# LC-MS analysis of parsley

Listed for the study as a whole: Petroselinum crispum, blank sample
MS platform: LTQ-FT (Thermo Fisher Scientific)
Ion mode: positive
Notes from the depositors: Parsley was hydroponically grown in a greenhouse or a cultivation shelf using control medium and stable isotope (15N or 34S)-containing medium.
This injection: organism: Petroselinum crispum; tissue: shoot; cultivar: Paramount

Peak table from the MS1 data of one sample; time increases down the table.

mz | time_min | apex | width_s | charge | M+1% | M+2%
1227.7152 | 9.69 | 4.9e4 | 22 | - | - | -
151.0352 | 9.69 | 4.4e4 | 23 | - | - | -
243.0001 | 9.69 | 4.0e4 | 41 | - | - | -
381.0281 | 9.69 | 4.0e4 | 19 | - | - | -
334.8510 | 9.69 | 3.6e4 | 27 | - | - | -
425.0031 | 9.69 | 3.5e4 | 23 | - | - | -
315.7167 | 9.69 | 3.3e4 | 30 | - | - | -
441.9995 | 9.69 | 3.2e4 | 32 | - | - | -
190.0019 | 9.69 | 3.1e4 | 25 | - | - | -
526.1838 | 9.72 | 1.3e5 | 10 | - | - | -
649.9870 | 9.72 | 1.3e5 | 21 | - | - | -
613.8768 | 9.72 | 1.2e5 | 14 | - | - | -
197.0407 | 9.72 | 1.0e5 | 25 | - | - | -
480.4263 | 9.72 | 9.7e4 | 6 | - | - | -
409.2533 | 9.72 | 5.9e4 | 16 | - | - | -
1004.5084 | 9.72 | 5.0e4 | 19 | - | - | -
789.2691 | 9.72 | 4.7e4 | 30 | - | - | -
409.2604 | 9.72 | 4.5e4 | 30 | - | - | -
334.8445 | 9.72 | 4.2e4 | 21 | - | - | -
671.9627 | 9.72 | 4.0e4 | 47 | - | - | -
381.0354 | 9.72 | 3.3e4 | 10 | - | - | -
425.9522 | 9.72 | 3.3e4 | 23 | - | - | -
315.7104 | 9.72 | 3.0e4 | 16 | - | - | -
218.9836 | 9.72 | 2.7e4 | 44 | - | - | -
649.9677 | 9.76 | 1.1e5 | 14 | - | - | -
480.4173 | 9.76 | 9.4e4 | 11 | - | - | -
736.6633 | 9.76 | 9.0e4 | 36 | - | - | -
1122.3598 | 9.76 | 8.6e4 | 32 | - | - | -
690.5970 | 9.76 | 8.1e4 | 19 | - | - | -
552.4756 | 9.76 | 7.9e4 | 19 | - | - | -
1104.9226 | 9.76 | 5.6e4 | 15 | - | - | -
849.9576 | 9.76 | 4.9e4 | 15 | - | - | -
481.7789 | 9.76 | 4.6e4 | 38 | - | - | -
283.0260 | 9.76 | 4.6e4 | 36 | - | - | -
381.0383 | 9.76 | 4.2e4 | 23 | - | - | -
169.0451 | 9.76 | 2.8e4 | 27 | - | - | -
967.4241 | 9.79 | 1.3e5 | 40 | - | - | -
962.2456 | 9.79 | 1.3e5 | 40 | - | - | -
192.0616 | 9.79 | 8.1e4 | 28 | - | - | -
442.0049 | 9.79 | 7.1e4 | 40 | - | - | -
841.1254 | 9.79 | 6.3e4 | 36 | - | - | -
560.7582 | 9.79 | 5.0e4 | 36 | - | - | -
423.9543 | 9.79 | 4.7e4 | 36 | - | - | -
1113.4596 | 9.79 | 4.6e4 | 17 | - | - | -
174.0244 | 9.79 | 2.8e4 | 34 | - | - | -
613.9002 | 9.82 | 1.2e5 | 14 | - | - | -
409.2660 | 9.82 | 6.0e4 | 26 | - | - | -
480.4910 | 9.82 | 5.5e4 | 38 | - | - | -
502.2842 | 9.82 | 5.4e4 | 18 | - | - | -
243.9969 | 9.82 | 4.9e4 | 19 | - | - | -
394.9730 | 9.82 | 4.0e4 | 32 | - | - | -
282.9900 | 9.82 | 3.8e4 | 24 | - | - | -
844.0879 | 9.82 | 3.8e4 | 30 | - | - | -
581.6125 | 9.82 | 3.5e4 | 21 | - | - | -
480.4464 | 9.85 | 1.0e5 | 24 | - | - | -
239.9661 | 9.85 | 3.2e4 | 32 | - | - | -
241.9994 | 9.87 | 1.2e5 | 17 | - | - | -
850.0026 | 9.87 | 7.9e4 | 12 | - | - | -
674.4839 | 9.87 | 6.8e4 | 38 | - | - | -
502.2780 | 9.87 | 5.5e4 | 41 | - | - | -
234.9602 | 9.87 | 3.8e4 | 36 | - | - | -
169.0455 | 9.87 | 3.5e4 | 26 | - | - | -
258.9777 | 9.87 | 3.1e4 | 19 | - | - | -
190.0017 | 9.87 | 3.1e4 | 30 | - | - | -
281.9958 | 9.87 | 2.9e4 | 28 | - | - | -
480.4586 | 9.91 | 1.1e5 | 11 | - | - | -
736.6874 | 9.91 | 9.9e4 | 15 | - | - | -
552.5223 | 9.91 | 9.8e4 | 16 | - | - | -
690.6456 | 9.91 | 9.6e4 | 16 | - | - | -
1125.8749 | 9.91 | 7.4e4 | 32 | - | - | -
611.6042 | 9.91 | 4.5e4 | 34 | - | - | -
1118.8688 | 9.91 | 3.8e4 | 38 | - | - | -
167.0129 | 9.91 | 3.7e4 | 15 | - | - | -
369.9241 | 9.91 | 3.5e4 | 17 | - | - | -
451.0714 | 9.91 | 3.2e4 | 38 | - | - | -
517.7171 | 9.94 | 1.3e5 | 40 | - | - | -
736.6725 | 9.94 | 1.3e5 | 18 | - | - | -
613.8925 | 9.94 | 1.3e5 | 18 | - | - | -
1120.6112 | 9.94 | 1.2e5 | 32 | - | - | -
1124.1152 | 9.94 | 1.1e5 | 30 | - | - | -
748.6438 | 9.94 | 1.1e5 | 40 | - | - | -
677.0243 | 9.94 | 1.0e5 | 38 | - | - | -
747.0879 | 9.94 | 1.0e5 | 36 | - | - | -
481.1341 | 9.94 | 1.0e5 | 42 | - | - | -
690.6321 | 9.94 | 1.0e5 | 16 | - | - | -
1104.9876 | 9.94 | 9.9e4 | 16 | - | - | -
1127.6408 | 9.94 | 9.3e4 | 30 | - | - | -
552.5035 | 9.94 | 9.2e4 | 40 | - | - | -
847.0710 | 9.94 | 9.1e4 | 38 | - | - | -
518.8379 | 9.94 | 8.9e4 | 40 | - | - | -
1004.5408 | 9.94 | 8.3e4 | 20 | - | - | -
563.8360 | 9.94 | 7.4e4 | 36 | - | - | -
610.5658 | 9.94 | 7.1e4 | 40 | - | - | -
1227.7578 | 9.94 | 7.1e4 | 14 | - | - | -
1343.8813 | 9.94 | 7.1e4 | 30 | - | - | -
845.0796 | 9.94 | 6.5e4 | 43 | - | - | -
966.1235 | 9.94 | 6.4e4 | 28 | - | - | -
296.9704 | 9.94 | 6.3e4 | 15 | - | - | -
1348.9220 | 9.94 | 6.2e4 | 32 | - | - | -
483.0735 | 9.94 | 6.1e4 | 36 | - | - | -
613.6925 | 9.94 | 6.1e4 | 34 | - | - | -
1354.0040 | 9.94 | 6.0e4 | 30 | - | - | -
409.2724 | 9.94 | 5.6e4 | 16 | - | - | -
520.7164 | 9.94 | 5.6e4 | 42 | - | - | -
519.5877 | 9.94 | 5.5e4 | 32 | 2 | 62 | -
479.8497 | 9.94 | 5.5e4 | 30 | - | - | -
920.8322 | 9.94 | 5.3e4 | 14 | - | - | -
615.7947 | 9.94 | 5.3e4 | 40 | - | - | -
381.0452 | 9.94 | 5.2e4 | 18 | - | - | -
1129.4118 | 9.94 | 5.2e4 | 28 | - | - | -
450.5061 | 9.94 | 5.1e4 | 38 | - | - | -
751.7744 | 9.94 | 5.1e4 | 36 | - | - | -
334.8590 | 9.94 | 5.0e4 | 11 | - | - | -
564.7216 | 9.94 | 4.7e4 | 38 | - | - | -
562.5126 | 9.94 | 4.6e4 | 28 | - | - | -
190.0022 | 9.94 | 4.4e4 | 20 | - | - | -
425.0114 | 9.94 | 4.3e4 | 11 | - | - | -
208.0385 | 9.94 | 4.2e4 | 19 | - | - | -
480.8124 | 9.94 | 4.1e4 | 36 | - | - | -
516.2302 | 9.94 | 4.1e4 | 30 | - | - | -
517.3448 | 9.94 | 4.0e4 | 41 | - | - | -
425.0055 | 9.94 | 4.0e4 | 18 | - | - | -
561.6340 | 9.94 | 4.0e4 | 38 | - | - | -
516.7247 | 9.94 | 3.9e4 | 17 | - | - | -
315.7253 | 9.94 | 3.5e4 | 14 | - | - | -
334.8551 | 9.94 | 3.4e4 | 18 | - | - | -
315.7216 | 9.94 | 3.2e4 | 20 | - | - | -
516.9726 | 9.97 | 1.3e5 | 38 | - | - | -
612.6467 | 9.97 | 1.3e5 | 40 | - | - | -
197.0407 | 9.97 | 1.3e5 | 13 | - | - | -
519.2125 | 9.97 | 1.2e5 | 38 | 1 | 35 | -
560.3211 | 9.97 | 1.2e5 | 40 | - | - | -
959.6770 | 9.97 | 1.1e5 | 40 | - | - | -
581.5591 | 9.97 | 1.1e5 | 17 | - | - | -
562.0731 | 9.97 | 1.0e5 | 38 | - | - | -
561.1956 | 9.97 | 9.8e4 | 38 | - | - | -
673.2210 | 9.97 | 9.4e4 | 36 | - | - | -
839.1620 | 9.97 | 7.9e4 | 38 | - | - | -
675.7516 | 9.97 | 7.7e4 | 42 | - | - | -
518.4636 | 9.97 | 7.6e4 | 38 | - | - | -
234.9612 | 9.97 | 6.7e4 | 19 | - | - | -
483.7235 | 9.97 | 6.6e4 | 34 | - | - | -
442.0113 | 9.97 | 6.5e4 | 14 | - | - | -
482.1019 | 9.97 | 5.8e4 | 42 | - | - | -
518.0901 | 9.97 | 5.3e4 | 36 | - | - | -
441.9991 | 9.97 | 5.2e4 | 15 | - | - | -
559.4493 | 9.97 | 4.9e4 | 43 | - | - | -
840.1423 | 9.97 | 4.5e4 | 42 | - | - | -
520.3396 | 9.97 | 4.3e4 | 36 | - | - | -
520.9680 | 9.97 | 4.3e4 | 40 | - | - | -
356.4624 | 9.97 | 4.0e4 | 24 | - | - | -
448.2594 | 9.97 | 4.0e4 | 44 | - | - | -
957.1223 | 9.97 | 3.8e4 | 34 | - | - | -
409.2485 | 9.97 | 3.6e4 | 15 | - | - | -
449.9422 | 9.97 | 3.3e4 | 13 | - | - | -
285.9719 | 9.97 | 3.2e4 | 20 | - | - | -
736.6468 | 10.00 | 1.2e5 | 13 | - | - | -
690.6085 | 10.00 | 1.2e5 | 11 | - | - | -
480.4279 | 10.00 | 1.1e5 | 6 | - | - | -
241.9995 | 10.00 | 1.0e5 | 9 | - | - | -
1104.9504 | 10.00 | 1.0e5 | 13 | - | - | -
552.4880 | 10.00 | 9.9e4 | 11 | - | - | -
849.9716 | 10.00 | 9.4e4 | 7 | - | - | -
151.0347 | 10.00 | 8.3e4 | 42 | - | - | -
1004.5011 | 10.00 | 7.7e4 | 7 | - | - | -
846.0741 | 10.00 | 7.5e4 | 40 | - | - | -
441.9941 | 10.00 | 7.2e4 | 11 | - | - | -
789.2613 | 10.00 | 6.2e4 | 9 | - | - | -
502.2651 | 10.00 | 6.0e4 | 13 | - | - | -
409.2541 | 10.00 | 6.0e4 | 11 | - | - | -
483.9042 | 10.00 | 5.3e4 | 20 | - | - | -
552.4929 | 10.00 | 5.2e4 | 11 | - | - | -
381.0302 | 10.00 | 4.7e4 | 11 | - | - | -
356.4477 | 10.00 | 4.7e4 | 6 | - | - | -
482.4254 | 10.00 | 4.7e4 | 16 | - | - | -
167.0122 | 10.00 | 4.2e4 | 34 | - | - | -
441.9888 | 10.00 | 3.9e4 | 15 | - | - | -
167.0128 | 10.00 | 3.7e4 | 13 | - | - | -
424.9937 | 10.00 | 3.6e4 | 7 | - | - | -
480.1703 | 10.00 | 3.6e4 | 40 | - | - | -
334.8506 | 10.00 | 3.5e4 | 16 | - | - | -
467.9268 | 10.00 | 3.4e4 | 18 | - | - | -
381.0242 | 10.00 | 3.3e4 | 11 | - | - | -
517.5925 | 10.00 | 3.2e4 | 18 | - | - | -
199.0380 | 10.00 | 3.1e4 | 26 | - | - | -
185.0228 | 10.00 | 3.0e4 | 32 | - | - | -
499.8817 | 10.00 | 2.9e4 | 16 | - | - | -
581.5194 | 10.00 | 2.9e4 | 9 | - | - | -
526.1721 | 10.03 | 7.7e4 | 9 | - | - | -
613.8646 | 10.03 | 6.1e4 | 11 | - | - | -
381.0357 | 10.03 | 4.3e4 | 6 | - | - | -
266.0168 | 10.03 | 4.0e4 | 15 | - | - | -
410.9505 | 10.03 | 3.4e4 | 22 | - | - | -
334.8401 | 10.03 | 3.3e4 | 11 | - | - | -
649.9769 | 10.06 | 8.7e4 | 15 | - | - | -
480.4218 | 10.06 | 7.6e4 | 15 | - | - | -
552.4799 | 10.06 | 5.4e4 | 13 | - | - | -
502.2584 | 10.06 | 3.0e4 | 13 | - | - | -
197.0411 | 10.09 | 4.9e4 | 12 | - | - | -
610.7186 | 10.80 | 6.5e4 | 16 | - | - | -
